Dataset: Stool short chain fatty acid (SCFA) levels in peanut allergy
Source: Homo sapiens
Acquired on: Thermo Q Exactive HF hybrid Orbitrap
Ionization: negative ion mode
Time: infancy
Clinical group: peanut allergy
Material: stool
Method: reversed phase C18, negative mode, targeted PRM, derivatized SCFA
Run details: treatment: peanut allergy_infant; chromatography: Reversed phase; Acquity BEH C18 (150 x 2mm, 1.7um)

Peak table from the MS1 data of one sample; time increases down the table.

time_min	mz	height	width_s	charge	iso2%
7.22	180.812	5.5e3	14	-	-
7.22	273.924	5.4e3	12	-	-
7.23	291.875	5.9e3	12	-	-
7.23	217.865	2.9e4	63	-	-
7.23	247.924	1.6e4	65	-	-
7.23	387.876	5.5e3	56	-	-
7.24	174.914	1.4e4	5	-	-
7.24	235.861	9.9e3	5	-	-
7.24	236.936	6.0e3	10	-	-
7.25	237.924	5.8e3	3	-	-
7.25	464.879	5.8e3	2	-	-
7.25	322.893	5.7e3	2	-	-
7.25	244.898	5.2e3	11	-	-
7.26	250.145	1.3e4	65	-	-
7.26	301.094	1.1e4	2	-	-
7.26	239.129	5.8e3	7	-	-
7.26	317.089	1.4e4	3	-	-
7.27	255.033	5.5e3	26	-	-
7.27	468.897	6.3e3	4	-	-
7.27	154.946	6.0e3	4	-	-
7.27	306.938	5.3e3	11	-	-
7.27	162.838	7.5e3	58	-	-
7.27	242.875	5.7e3	3	-	-
7.28	181.016	8.5e3	9	-	-
7.28	171.831	7.1e3	4	-	-
7.28	371.154	5.6e3	4	-	-
7.28	352.873	5.6e3	1	-	-
7.28	159.964	5.1e3	2	-	-
7.29	174.996	1.4e4	4	-	-
7.29	356.122	1.4e4	2	-	-
7.29	224.883	7.1e3	61	-	-
7.29	180.930	7.7e3	5	-	-
7.29	296.144	7.7e3	3	-	-
7.29	159.981	7.7e3	62	-	-
7.30	344.126	6.5e3	17	-	-
7.30	189.870	5.5e3	3	-	-
7.30	329.839	5.2e3	11	-	-
7.30	329.102	7.5e3	2	-	-
7.30	179.981	7.1e3	63	-	-
7.30	345.171	5.7e3	3	-	-
7.30	432.865	5.1e3	4	-	-
7.31	151.039	1.9e4	5	-	-
7.31	437.849	6.8e3	61	-	-
7.31	283.947	5.3e3	8	-	-
7.31	214.145	1.3e4	11	-	-
7.31	230.766	5.3e3	9	-	-
7.31	204.966	5.3e3	30	-	-
7.32	174.914	1.5e4	4	-	-
7.32	252.099	1.2e4	3	-	-
7.32	182.064	1.0e4	3	-	-
7.32	235.862	9.8e3	4	-	-
7.32	267.909	9.4e3	25	-	-
7.32	396.882	5.5e3	12	-	-
7.32	226.900	5.5e3	17	-	-
7.32	285.135	5.4e3	2	-	-
7.32	387.149	5.3e3	2	-	-
7.32	299.096	3.1e4	24	-	-
7.32	171.831	5.5e3	2	-	-
7.33	329.074	1.8e4	4	-	-
7.33	179.046	1.7e4	3	-	-
7.33	391.897	5.9e3	24	-	-
7.33	384.885	5.7e3	8	-	-
7.34	302.055	1.1e4	4	-	-
7.34	362.969	9.4e3	3	-	-
7.34	280.094	8.9e3	3	-	-
7.34	160.915	8.0e3	11	-	-
7.34	168.948	7.5e3	53	-	-
7.34	321.943	5.9e3	26	-	-
7.34	242.875	5.7e3	2	-	-
7.34	399.920	1.0e4	64	-	-
7.34	263.890	6.3e3	51	-	-
7.34	321.078	5.1e3	5	-	-
7.35	397.131	7.1e3	16	-	-
7.35	364.967	7.2e3	3	-	-
7.35	444.892	6.2e3	4	-	-
7.36	306.050	3.2e4	3	-	-
7.36	311.096	6.1e3	14	-	-
7.36	297.135	6.0e3	20	-	-
7.36	171.831	6.6e3	3	-	-
7.37	255.822	9.9e3	62	-	-
7.37	170.870	5.8e3	5	-	-
7.37	300.099	5.4e3	8	-	-
7.37	203.148	5.1e3	2	-	-
7.38	236.936	5.3e3	7	-	-
7.38	286.912	5.4e3	3	-	-
7.39	325.862	9.5e3	62	-	-
7.39	417.925	6.7e3	16	-	-
7.39	187.014	5.5e3	44	-	-
7.39	444.892	5.3e3	2	-	-
7.39	188.887	5.3e3	11	-	-
7.40	431.211	1.3e4	3	-	-
7.40	373.905	5.4e3	3	-	-
7.40	288.915	5.4e3	4	-	-
7.40	171.831	7.8e3	4	-	-
7.40	316.875	5.4e3	2	-	-
7.41	385.169	9.9e3	2	-	-
7.41	364.132	8.0e3	3	-	-
7.41	359.140	2.9e4	4	1	-
7.41	488.829	6.4e3	49	-	-
7.41	285.117	6.0e3	6	-	-
7.42	332.121	1.9e4	3	-	-
7.42	235.861	9.8e3	12	-	-
7.42	196.921	9.2e3	62	-	-
7.42	393.036	6.8e3	3	-	-
7.42	334.119	5.8e3	3	-	-
7.42	345.902	5.6e3	5	-	-
7.42	200.129	5.2e3	14	-	-
7.43	389.892	5.6e3	61	-	-
7.44	174.998	1.2e4	4	-	-
7.44	235.992	7.9e3	4	-	-
7.44	356.122	6.9e3	3	-	-
7.44	156.066	5.9e3	8	-	-
7.44	384.885	5.1e3	5	-	-
7.44	293.126	3.0e4	3	-	-
7.44	264.063	1.5e4	3	-	-
7.44	245.139	8.5e3	9	-	-
7.45	257.819	9.8e3	62	-	-
7.45	327.059	8.9e3	2	-	-
7.45	340.022	6.2e3	2	-	-
7.45	228.994	1.3e4	41	-	-
7.45	180.929	7.7e3	12	-	-
7.45	356.831	6.4e3	7	-	-
7.45	204.956	5.9e3	11	-	-
7.45	265.148	5.9e3	2	-	-
7.45	314.924	5.7e3	29	-	-
7.45	385.939	5.6e3	15	-	-
7.45	154.946	5.5e3	15	-	-
7.45	207.878	5.2e3	7	-	-
7.46	387.149	5.9e3	4	-	-
7.46	245.103	6.6e3	42	-	-
7.46	186.939	5.3e3	6	-	-
7.47	249.905	9.2e3	44	-	-
7.47	345.864	6.0e3	11	-	-
7.47	207.051	5.6e3	5	-	-
7.47	306.938	5.5e3	14	-	-
7.47	207.918	7.9e3	52	-	-
7.47	171.831	6.9e3	7	-	-
7.48	280.094	6.9e3	3	-	-
7.48	157.086	6.5e3	8	-	-
7.48	321.943	5.5e3	29	-	-
7.48	387.115	5.2e3	3	-	-
7.48	356.941	5.2e3	3	-	-
7.49	398.887	5.3e3	25	-	-
7.49	325.098	2.9e4	3	-	-
7.49	166.014	1.2e4	5	-	-
7.49	388.094	7.9e3	2	-	-
7.49	390.875	7.9e3	56	-	-
7.50	365.161	6.8e3	6	-	-
7.50	351.131	9.2e3	2	-	-
7.51	174.998	9.2e3	1	-	-
7.51	389.180	6.6e3	19	-	-
7.51	424.819	5.4e3	10	-	-
7.52	322.195	8.0e3	9	-	-
7.52	174.914	1.5e4	12	-	-
7.52	431.211	8.8e3	2	-	-
7.52	393.172	5.2e3	2	-	-
7.52	285.135	5.1e3	14	-	-
7.53	160.915	8.0e3	11	-	-
7.53	385.939	5.3e3	12	-	-
7.53	280.939	5.6e3	4	-	-
7.53	462.880	5.3e3	7	-	-
7.53	293.126	1.0e4	3	-	-
7.53	205.011	6.3e3	39	-	-
7.54	242.875	6.7e3	6	-	-
7.55	349.079	1.4e4	3	-	-
7.55	411.855	5.5e3	11	-	-
7.55	354.071	1.2e4	2	-	-
7.55	283.101	9.8e3	14	-	-
7.55	181.016	8.4e3	14	-	-
7.55	193.050	5.4e3	6	-	-
7.56	259.119	1.3e4	17	-	-
7.56	319.167	8.6e3	2	-	-
7.56	166.943	5.8e3	16	-	-
7.56	237.924	5.6e3	9	-	-
7.56	209.076	5.2e3	7	-	-
7.56	322.060	8.2e3	3	-	-
7.56	180.930	7.7e3	4	-	-
7.56	180.812	5.2e3	8	-	-
7.57	171.831	6.6e3	3	-	-
7.58	203.148	1.3e4	3	-	-
7.58	313.112	7.3e3	15	-	-
7.58	356.831	6.9e3	12	-	-
7.58	301.918	1.3e4	64	-	-
7.58	188.887	5.5e3	17	-	-
7.58	352.873	5.2e3	3	-	-
7.59	196.025	1.3e4	4	-	-
7.59	369.861	6.0e3	21	-	-
7.59	295.882	5.1e3	11	-	-
7.59	200.129	5.1e3	7	-	-
7.59	277.907	5.1e3	2	-	-
7.59	365.889	6.3e3	4	-	-
7.59	391.897	6.3e3	19	-	-
7.59	235.992	6.0e3	2	-	-
7.59	174.914	1.4e4	3	-	-
7.59	235.862	9.5e3	4	-	-
7.59	244.888	6.5e3	38	-	-
7.59	456.190	6.1e3	1	-	-
7.59	345.864	5.3e3	19	-	-
7.60	208.036	1.5e4	3	-	-
7.60	322.893	5.3e3	2	-	-
7.60	154.946	5.1e3	7	-	-
7.60	171.831	5.8e3	2	-	-
7.60	468.897	5.4e3	7	-	-
7.60	193.926	5.4e3	7	-	-
7.61	179.034	1.0e4	28	-	-
7.61	235.991	9.2e3	3	-	-
7.61	202.918	5.8e3	17	-	-
7.61	173.118	5.4e3	10	-	-
7.61	244.940	5.3e3	2	-	-
7.61	180.929	8.2e3	5	-	-
7.61	283.119	6.3e3	2	-	-
7.62	393.172	5.4e3	8	-	-
7.62	376.168	7.2e3	2	-	-
7.62	157.086	6.6e3	19	-	-
7.62	153.932	6.0e3	4	-	-
7.62	168.919	5.2e3	18	-	-
7.63	192.066	5.6e3	18	-	-
7.63	323.910	1.1e4	66	-	-
7.64	174.914	1.4e4	5	-	-
7.64	235.861	9.6e3	5	-	-
7.64	271.119	5.3e3	9	-	-
7.64	371.136	1.1e4	3	-	-
7.64	266.078	7.4e3	3	-	-
7.64	303.041	5.9e3	3	-	-
7.65	310.160	6.5e3	4	-	-
7.65	202.961	5.1e3	19	-	-
7.65	236.936	6.0e3	11	-	-
7.65	387.149	5.7e3	11	-	-
7.65	201.932	5.5e3	18	-	-
7.65	249.935	5.4e3	5	-	-
7.66	291.865	5.7e3	2	-	-
7.66	239.129	5.4e3	21	-	-
7.66	181.931	5.1e3	17	-	-
7.66	242.875	6.9e3	4	-	-
7.67	171.831	8.7e3	4	-	-
7.67	392.870	5.5e3	28	-	-
7.68	235.990	9.1e3	5	-	-
7.68	387.115	5.2e3	11	-	-
7.69	249.935	6.2e3	14	-	-
7.69	289.093	1.2e4	17	-	-
7.69	212.020	5.9e3	19	-	-
7.70	174.996	1.4e4	4	-	-
7.70	171.831	9.4e3	3	-	-
7.70	236.096	6.0e3	8	-	-
7.70	190.014	8.6e3	2	-	-
7.70	171.019	7.9e3	3	-	-
7.70	244.960	6.1e3	25	-	-
7.70	271.119	5.9e3	7	-	-
7.70	168.836	5.7e3	17	-	-
7.71	318.875	8.2e3	41	-	-
7.71	180.929	7.7e3	8	-	-
7.71	358.861	6.1e3	41	-	-
7.71	166.943	5.1e3	4	-	-
7.71	261.893	7.4e3	62	-	-
7.71	193.932	5.3e3	9	-	-
7.71	196.894	5.4e3	18	-	-
7.72	321.157	6.2e3	3	-	-
7.72	154.946	5.6e3	7	-	-
7.72	172.830	5.2e3	4	-	-
7.73	167.836	2.2e4	61	-	-
7.73	235.861	9.5e3	7	-	-
7.73	369.861	5.9e3	19	-	-
7.73	344.126	5.2e3	12	-	-
7.73	174.914	1.4e4	7	-	-
7.73	292.909	1.2e4	63	-	-
7.74	197.923	1.9e4	67	-	-
7.74	213.113	6.9e3	43	-	-
7.74	171.831	6.7e3	2	-	-
7.74	259.910	6.2e3	10	-	-
7.74	187.888	6.0e3	37	-	-
7.74	464.879	5.8e3	22	-	-
7.74	283.947	5.2e3	7	-	-
7.74	316.875	5.2e3	2	-	-
7.75	174.998	1.1e4	2	-	-
7.75	241.108	6.4e3	29	-	-
7.75	204.966	5.2e3	19	-	-
7.75	311.150	9.4e3	6	-	-
7.76	171.102	1.4e4	32	-	-
7.76	241.039	1.0e4	3	-	-
7.76	363.870	7.9e3	63	-	-
7.76	411.855	6.0e3	9	-	-
7.76	255.033	5.3e3	13	-	-
7.77	163.897	2.1e4	63	-	-
7.77	287.045	1.3e4	3	-	-
7.77	223.028	7.9e3	3	-	-
7.77	358.861	5.3e3	3	-	-
7.77	329.074	6.9e3	3	-	-
7.77	245.103	6.0e3	15	-	-
7.77	345.902	5.9e3	15	-	-
7.77	187.061	5.7e3	9	-	-
7.77	153.932	5.7e3	4	-	-
7.78	365.889	7.6e3	24	-	-
7.78	170.833	8.2e3	61	-	-
7.78	283.069	7.9e3	4	-	-
7.78	256.050	7.8e3	3	-	-
7.78	179.902	5.9e3	41	-	-
7.78	286.912	5.4e3	2	-	-
7.78	277.907	5.2e3	8	-	-
7.79	242.875	7.3e3	4	-	-
7.79	417.925	5.2e3	17	-	-
7.80	171.831	7.5e3	4	-	-
7.80	309.857	6.3e3	34	-	-
7.80	169.833	1.8e4	60	-	-
7.81	190.947	7.6e3	54	-	-
7.81	324.943	9.5e3	63	-	-
7.81	413.201	5.4e3	3	-	-
7.81	329.839	6.9e3	38	-	-
7.82	202.918	5.7e3	9	-	-
7.82	185.968	6.5e3	3	-	-
7.83	174.914	1.3e4	3	-	-
7.83	171.831	5.8e3	2	-	-
7.84	257.140	1.1e4	27	-	-
7.84	180.930	7.4e3	4	-	-
7.84	219.950	6.2e3	44	-	-
7.84	194.946	5.3e3	12	-	-
7.84	262.912	2.5e4	146	-	-
7.84	250.888	1.2e4	65	-	-
7.84	199.921	9.8e3	65	-	-
7.84	235.862	9.2e3	4	-	-
7.84	165.894	7.4e3	60	-	-
7.84	430.929	5.5e3	8	-	-
7.84	219.862	5.4e3	7	-	-
7.85	302.182	2.5e4	3	-	-
7.85	365.178	7.1e3	2	-	-
7.85	174.996	1.4e4	10	-	-
7.85	235.991	9.2e3	10	-	-
7.85	171.831	6.5e3	3	-	-
7.85	189.113	6.2e3	28	-	-
7.85	193.926	5.1e3	7	-	-
7.86	350.988	1.0e4	2	-	-
7.86	315.095	1.6e4	3	-	-
7.86	348.990	1.2e4	3	-	-
7.86	320.087	9.5e3	3	-	-
7.86	168.836	5.2e3	10	-	-
7.87	201.906	1.1e4	63	-	-
7.87	329.107	1.6e4	8	-	-
7.87	297.080	1.2e4	13	-	-
7.87	180.929	8.0e3	9	-	-
7.87	321.121	7.9e3	3	-	-
7.87	273.135	6.2e3	6	-	-
7.88	267.848	1.0e4	62	-	-
7.88	204.956	5.3e3	27	-	-
7.88	341.143	2.0e4	17	-	-
7.89	308.145	1.4e4	2	-	-
7.89	385.939	6.1e3	15	-	-
7.89	462.880	5.2e3	6	-	-
7.90	235.862	9.2e3	4	-	-
7.90	358.142	8.3e3	14	-	-
7.90	281.097	7.7e3	3	-	-
7.90	237.924	5.2e3	6	-	-
7.90	250.103	2.7e4	3	-	-
7.90	174.914	1.4e4	4	-	-
7.90	313.098	1.0e4	3	-	-
7.90	229.144	8.5e3	18	-	-
7.90	395.115	6.5e3	8	-	-
7.90	171.831	6.2e3	4	-	-
7.90	316.071	5.8e3	3	-	-
7.90	291.083	5.7e3	8	-	-
7.91	296.108	2.3e4	3	-	-
7.91	429.196	2.3e4	3	-	-
7.91	202.116	1.4e4	10	-	-
7.91	339.127	8.5e3	11	-	-
7.91	305.126	1.4e4	3	-	-
7.91	343.090	1.0e4	3	-	-
7.91	242.875	7.2e3	9	-	-
7.91	293.126	6.6e3	6	-	-
7.91	316.888	6.6e3	7	-	-
7.92	328.131	7.8e3	11	-	-
7.92	174.915	8.3e3	1	-	-
7.92	266.910	7.1e3	61	-	-
7.93	411.855	6.7e3	10	-	-
7.93	293.089	3.1e4	3	-	-
7.93	310.080	1.2e4	3	-	-
7.93	283.061	8.0e3	2	-	-
7.94	201.932	6.6e3	18	-	-
7.94	444.892	5.4e3	5	-	-
7.95	468.897	6.8e3	18	-	-
7.95	322.893	6.4e3	6	-	-
7.95	341.179	5.9e3	17	-	-
7.95	171.831	6.5e3	1	-	-
7.95	181.931	5.8e3	7	-	-
7.96	187.061	6.1e3	14	-	-
7.96	358.178	5.5e3	5	-	-
7.96	366.875	5.2e3	9	-	-
7.96	223.091	1.6e4	3	-	-
7.96	175.993	1.2e4	3	-	-
7.96	193.090	1.1e4	4	-	-
7.96	398.887	5.9e3	21	-	-
7.97	173.996	3.0e4	4	-	-
7.97	286.084	1.5e4	3	-	-
7.97	184.024	1.1e4	3	-	-
7.97	266.948	6.8e3	4	-	-
7.97	205.011	5.3e3	5	-	-
7.97	242.034	5.2e3	4	-	-
7.97	308.890	6.6e3	4	-	-
7.98	206.007	1.2e4	3	-	-
7.98	325.112	1.1e4	13	-	-
7.98	201.015	5.4e3	3	-	-
7.98	266.115	5.4e3	2	-	-
7.98	307.856	5.3e3	4	-	-
